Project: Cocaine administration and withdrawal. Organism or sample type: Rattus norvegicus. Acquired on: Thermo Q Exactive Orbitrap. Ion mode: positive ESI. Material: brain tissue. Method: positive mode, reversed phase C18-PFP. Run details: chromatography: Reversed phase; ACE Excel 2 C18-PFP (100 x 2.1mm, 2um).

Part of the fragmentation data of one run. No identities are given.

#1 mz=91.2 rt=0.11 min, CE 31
73.1 100
75.0 2

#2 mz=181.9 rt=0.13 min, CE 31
105.1 3
123.1 2
133.1 46
134.1 100
135.1 39
136.2 5
138.2 10
139.2 3
140.2 2
153.1 4
154.1 13
162.0 2
163.2 15
164.0 25
165.1 3

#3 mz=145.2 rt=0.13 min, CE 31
85.2 100
86.1 6
99.1 5
103.2 5
127.1 54

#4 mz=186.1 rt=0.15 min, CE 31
77.1 5
95.1 7
104.1 10
110.1 32
111.1 5
120.1 13
123.1 7
125.2 3
126.2 3
138.2 3
139.1 7
140.2 6
142.5 3
143.1 13
149.2 3
151.1 5
157.1 13
158.2 4
167.1 42
168.3 22
169.1 32
170.0 100

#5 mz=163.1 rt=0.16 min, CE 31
89.2 26
101.1 7
103.1 2
105.2 2
107.1 100
116.1 3
117.0 22
118.0 4
119.1 5
121.1 3
127.1 4
130.0 2
131.0 6
132.1 18
134.0 11
135.0 7
136.1 3
144.1 9
145.1 21
146.1 21
147.1 6

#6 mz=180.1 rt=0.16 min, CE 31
105.1 4
121.2 4
123.1 3
132.1 5
133.1 67
134.2 91
135.1 22
137.2 3
138.1 17
145.1 5
151.1 8
152.1 25
153.2 4
161.2 15
162.1 47
163.1 100
164.2 3

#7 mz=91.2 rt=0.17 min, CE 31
73.0 100

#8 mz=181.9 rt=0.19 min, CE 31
105.2 2
121.2 2
123.2 3
133.2 57
134.1 100
135.1 45
136.2 6
138.2 14
139.1 3
140.2 2
153.1 4
154.1 12
162.0 4
163.1 16
164.0 31
165.1 3

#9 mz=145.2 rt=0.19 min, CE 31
85.2 100
86.2 7
99.1 6
103.1 5
127.1 57

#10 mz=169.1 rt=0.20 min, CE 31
107.1 8
109.2 9
122.1 2
123.1 18
125.2 2
140.2 6
141.1 45
150.2 16
151.1 100
152.1 7

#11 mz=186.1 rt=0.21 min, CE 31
77.2 6
95.1 7
100.2 3
104.2 9
110.1 32
111.1 4
120.1 13
123.0 9
125.1 3
126.1 3
139.1 8
140.2 6
142.3 3
143.0 15
149.2 3
151.2 5
157.1 10
158.1 4
167.0 43
168.2 30
169.0 37
170.0 100

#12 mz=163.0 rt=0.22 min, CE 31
89.1 30
101.2 7
103.1 2
105.1 3
107.1 100
116.0 3
117.1 23
118.0 4
119.1 5
121.1 3
127.1 3
130.0 2
131.1 7
132.0 13
133.9 10
135.1 6
144.1 9
145.1 20
146.0 13
147.0 5
149.1 3

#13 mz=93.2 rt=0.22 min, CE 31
57.2 11
75.1 100

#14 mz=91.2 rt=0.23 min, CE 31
73.1 100

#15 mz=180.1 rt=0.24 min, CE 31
105.2 4
119.2 2
121.1 3
132.3 7
133.2 54
134.1 69
135.1 18
137.1 3
138.2 16
145.0 5
150.1 3
151.1 11
152.1 30
153.1 5
161.1 15
162.1 40
163.1 100
164.1 4

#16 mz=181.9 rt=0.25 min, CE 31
123.2 2
133.1 41
134.1 100
135.1 38
136.2 7
138.1 11
139.2 3
140.1 2
153.1 5
154.2 11
162.0 4
163.2 14
164.0 27
165.2 3

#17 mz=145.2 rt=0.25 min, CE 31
85.1 100
86.2 6
99.2 5
103.2 5
127.1 55

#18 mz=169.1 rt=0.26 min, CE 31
107.2 8
109.2 7
122.1 2
123.1 14
124.2 2
126.1 2
140.1 6
141.1 50
150.2 13
151.1 100
152.2 5

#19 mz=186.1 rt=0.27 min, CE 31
75.1 2
77.1 7
95.1 10
104.1 10
110.1 33
111.2 3
120.0 13
123.2 7
126.1 2
138.2 3
139.1 8
140.1 6
142.4 3
143.0 14
149.2 4
151.2 6
157.2 10
158.1 4
167.1 39
168.2 29
169.1 36
170.1 100

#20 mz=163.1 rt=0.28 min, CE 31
89.1 27
101.2 7
105.2 3
107.1 100
116.2 2
117.1 21
118.0 4
119.1 6
121.2 3
127.0 4
130.1 2
131.1 6
132.1 16
134.1 10
135.1 6
144.0 10
145.1 23
146.0 15
147.1 7
149.1 3

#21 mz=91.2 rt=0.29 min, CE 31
73.1 100

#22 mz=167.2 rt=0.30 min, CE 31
81.2 4
105.1 11
107.2 15
109.1 5
111.1 4
120.1 58
121.1 100
122.3 7
123.1 14
124.1 10
125.2 20
126.2 6
130.2 3
135.1 4
137.5 5
138.2 17
139.2 43
140.1 11
148.3 11
149.1 87
150.1 29
151.1 5

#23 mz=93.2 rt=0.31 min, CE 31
57.1 14
74.5 6
75.2 100

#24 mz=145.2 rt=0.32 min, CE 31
85.1 100
86.1 6
99.1 6
103.1 5
127.1 60

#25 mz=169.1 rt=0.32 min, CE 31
107.2 8
108.6 2
109.3 8
123.1 14
125.1 2
126.1 2
140.2 7
141.1 46
150.2 13
151.1 100
152.1 6

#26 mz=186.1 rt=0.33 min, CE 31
77.2 6
95.1 8
104.1 9
110.1 36
111.2 4
120.1 14
123.2 8
125.2 2
138.1 3
139.2 8
140.1 6
142.4 3
143.1 15
149.2 3
151.2 5
153.1 3
157.2 13
158.2 3
167.1 40
168.2 27
169.1 41
170.0 100

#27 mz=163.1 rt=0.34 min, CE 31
89.1 31
101.0 8
103.2 2
105.0 3
107.1 100
116.2 3
117.1 21
118.0 3
119.1 5
121.1 3
127.1 3
130.1 2
131.1 7
132.1 13
134.0 10
135.1 6
136.1 2
144.0 10
145.1 25
145.9 14
147.2 7
149.0 2

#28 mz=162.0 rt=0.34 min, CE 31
86.1 6
87.1 22
97.1 5
105.2 7
113.2 5
115.1 14
116.1 16
117.2 15
118.1 7
119.0 28
125.1 6
129.1 6
130.1 10
131.2 6
132.0 22
133.1 12
134.1 10
135.1 6
143.0 45
144.1 100
145.1 41
146.0 6

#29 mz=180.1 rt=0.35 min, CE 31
105.1 4
112.2 3
119.1 2
123.2 4
132.3 9
133.1 55
134.1 76
135.2 20
137.2 4
138.2 25
144.3 2
145.1 5
147.1 3
150.0 3
151.1 16
152.2 35
153.2 3
161.0 14
162.1 67
163.1 100
164.1 4
165.1 4

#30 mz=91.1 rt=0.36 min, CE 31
72.1 4
73.1 100

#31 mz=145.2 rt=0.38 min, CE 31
85.1 100
86.2 6
99.2 5
103.1 5
127.0 52

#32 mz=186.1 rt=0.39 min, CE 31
77.1 6
95.2 9
104.1 10
110.1 36
111.2 4
120.1 14
123.2 8
126.2 2
138.2 3
139.2 7
140.2 6
142.5 4
143.1 12
144.2 2
149.2 3
151.1 7
157.1 9
158.2 5
167.1 43
168.2 23
169.1 32
170.0 100

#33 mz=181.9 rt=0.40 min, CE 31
133.2 47
134.1 100
135.1 39
136.2 5
138.2 11
139.2 2
149.1 2
153.2 4
154.2 13
162.0 3
163.2 16
164.1 26
165.0 2

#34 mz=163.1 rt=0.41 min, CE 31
89.1 32
101.2 9
105.1 6
107.1 100
116.3 4
117.2 24
118.2 7
119.0 4
121.2 3
127.0 4
131.0 8
132.0 31
133.9 21
135.0 8
136.1 4
144.1 8
145.1 27
146.0 26
147.1 11
149.0 3

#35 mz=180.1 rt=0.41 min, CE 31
105.2 4
121.1 3
123.2 2
132.1 5
133.1 55
134.2 71
135.2 17
137.2 4
138.2 17
144.1 2
145.1 7
147.1 3
148.1 3
150.1 2
151.0 14
152.2 35
153.1 4
161.0 15
162.1 48
163.1 100
164.2 3
165.2 4

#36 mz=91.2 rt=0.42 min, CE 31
73.1 100

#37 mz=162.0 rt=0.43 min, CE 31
86.2 6
87.2 14
88.2 5
105.2 10
113.1 7
115.2 18
116.1 18
117.1 16
118.1 6
119.1 27
121.2 5
129.1 6
130.0 12
131.4 8
132.0 21
133.1 14
134.2 14
135.2 6
143.1 32
144.0 100
145.1 40
145.9 9

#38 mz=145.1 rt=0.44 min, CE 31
85.1 100
86.1 6
99.1 6
103.2 5
127.1 57

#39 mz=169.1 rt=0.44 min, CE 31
107.1 7
109.2 8
123.1 14
124.1 2
125.3 2
126.2 2
140.3 4
141.1 48
150.2 12
151.1 100
152.1 7

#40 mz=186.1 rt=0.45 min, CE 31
77.2 6
95.0 9
100.0 4
104.1 10
110.1 32
111.2 4
120.0 13
123.2 7
126.2 4
138.3 3
139.1 9
140.2 5
141.2 3
143.0 19
149.2 4
151.1 5
157.1 12
158.2 4
167.1 42
168.1 20
169.0 35
170.0 100

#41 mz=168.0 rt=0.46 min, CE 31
105.1 6
107.2 9
108.2 3
109.2 6
111.2 3
120.5 5
121.2 54
122.1 20
123.1 16
124.2 8
125.1 16
126.2 7
131.2 4
135.0 7
136.1 7
138.5 4
139.2 30
140.2 40
141.3 4
149.1 64
150.0 100
151.2 34

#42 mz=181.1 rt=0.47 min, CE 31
123.1 2
132.5 4
133.1 61
134.2 100
135.1 29
136.1 3
138.2 16
145.2 2
149.1 5
152.1 14
153.1 4
154.1 2
161.0 3
162.1 15
163.1 27
164.1 9

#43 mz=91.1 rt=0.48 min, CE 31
63.1 2
72.2 8
73.1 100
75.2 3

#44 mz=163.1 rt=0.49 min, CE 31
89.2 26
101.1 6
105.1 2
107.1 100
116.2 3
117.1 18
118.1 6
119.1 4
121.2 3
127.0 4
131.0 9
132.0 21
133.9 14
135.0 4
136.2 3
144.1 9
145.1 20
146.0 12
147.1 6
149.1 2

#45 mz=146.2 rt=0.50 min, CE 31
58.1 3
72.1 49
75.2 24
85.1 19
86.1 4
112.2 12
127.1 10
129.1 100
136.8 3

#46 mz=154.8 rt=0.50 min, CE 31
71.1 4
93.2 14
94.1 4
95.2 10
96.2 6
97.2 5
98.2 4
99.2 7
108.0 15
109.2 46
110.2 24
111.2 4
112.2 10
113.1 10
123.2 4
126.2 22
127.2 15
136.1 83
137.1 100
138.1 7
145.7 18
146.5 4

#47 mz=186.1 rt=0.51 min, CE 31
77.1 7
95.1 10
104.1 10
110.1 38
111.2 5
120.0 12
123.2 9
126.2 3
138.2 3
139.2 9
140.2 8
143.0 18
149.2 5
150.5 3
151.3 4
153.1 2
157.2 11
158.1 5
167.1 46
168.2 24
169.2 47
170.1 100

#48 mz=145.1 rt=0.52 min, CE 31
85.1 100
86.2 7
99.1 6
103.2 5
127.1 57
129.2 3
136.7 12

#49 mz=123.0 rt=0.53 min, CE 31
57.1 14
67.2 15
77.2 4
79.2 26
81.2 100
92.1 3
93.9 12
95.1 60
96.1 3
99.8 8
104.1 6
105.1 34
106.1 4
113.5 7
114.7 23
123.1 18

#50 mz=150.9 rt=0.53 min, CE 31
93.2 3
107.1 23
109.2 11
123.2 14
126.7 6
131.5 2
132.2 24
133.0 100

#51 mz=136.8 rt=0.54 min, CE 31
81.2 9
90.1 5
91.0 7
93.0 12
94.2 2
95.2 16
99.9 6
104.0 4
107.0 2
108.0 12
109.1 22
110.3 2
112.8 4
117.2 11
118.0 100
119.0 41
124.9 2
127.5 3
128.2 10

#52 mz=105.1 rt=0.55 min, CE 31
87.1 100

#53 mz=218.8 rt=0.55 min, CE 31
201.0 100
218.8 5

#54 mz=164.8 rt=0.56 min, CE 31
104.9 5
107.1 4
108.2 3
117.1 7
118.0 29
119.1 9
120.1 6
121.1 16
122.1 5
123.1 15
131.0 4
131.9 84
133.0 18
134.0 36
135.2 6
136.1 14
137.2 14
146.0 100
147.0 66
148.1 3
149.8 8
165.0 8

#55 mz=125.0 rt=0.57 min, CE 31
58.3 3
69.1 4
73.2 3
75.6 2
81.1 10
82.1 5
83.1 4
84.9 43
91.2 4
96.1 3
97.2 9
98.2 14
99.0 4
103.4 5
106.3 12
107.1 5
108.1 8
115.2 100
116.1 4

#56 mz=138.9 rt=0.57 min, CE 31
69.2 4
83.2 12
93.1 9
94.1 4
95.1 18
96.2 4
97.1 6
109.0 12
110.1 8
111.1 14
121.1 100
122.1 9
129.6 15
138.9 3

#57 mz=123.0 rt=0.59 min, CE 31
57.0 9
67.3 16
76.3 2
78.0 2
79.2 54
81.2 100
82.4 8
93.1 5
95.2 77
96.3 10
97.2 3
104.0 25
105.2 14
106.0 6
123.1 6

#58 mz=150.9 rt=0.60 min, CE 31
89.1 3
91.2 6
93.1 8
95.1 4
100.2 2
104.2 7
105.3 5
107.0 43
108.2 4
109.2 39
118.2 3
122.2 7
123.2 40
124.3 3
127.2 9
130.4 3
131.1 2
132.0 33
133.0 100
134.1 10

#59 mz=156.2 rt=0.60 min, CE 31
95.1 2
110.1 100
111.1 3

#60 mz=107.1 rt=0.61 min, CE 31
75.1 3
79.2 20
87.1 2
88.1 10
89.0 100
107.1 28

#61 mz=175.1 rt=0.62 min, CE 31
60.1 50
70.2 6
72.2 2
112.2 5
114.1 4
116.1 60
130.1 43
140.3 2
157.1 79
158.2 100
159.2 2

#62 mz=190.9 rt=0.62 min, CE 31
123.0 100

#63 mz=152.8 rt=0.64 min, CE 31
84.9 23
92.2 13
95.2 25
99.3 13
108.3 22
109.3 11
114.6 45
116.1 32
117.3 8
121.8 12
123.9 78
134.0 93
134.9 56
136.2 100
139.1 10
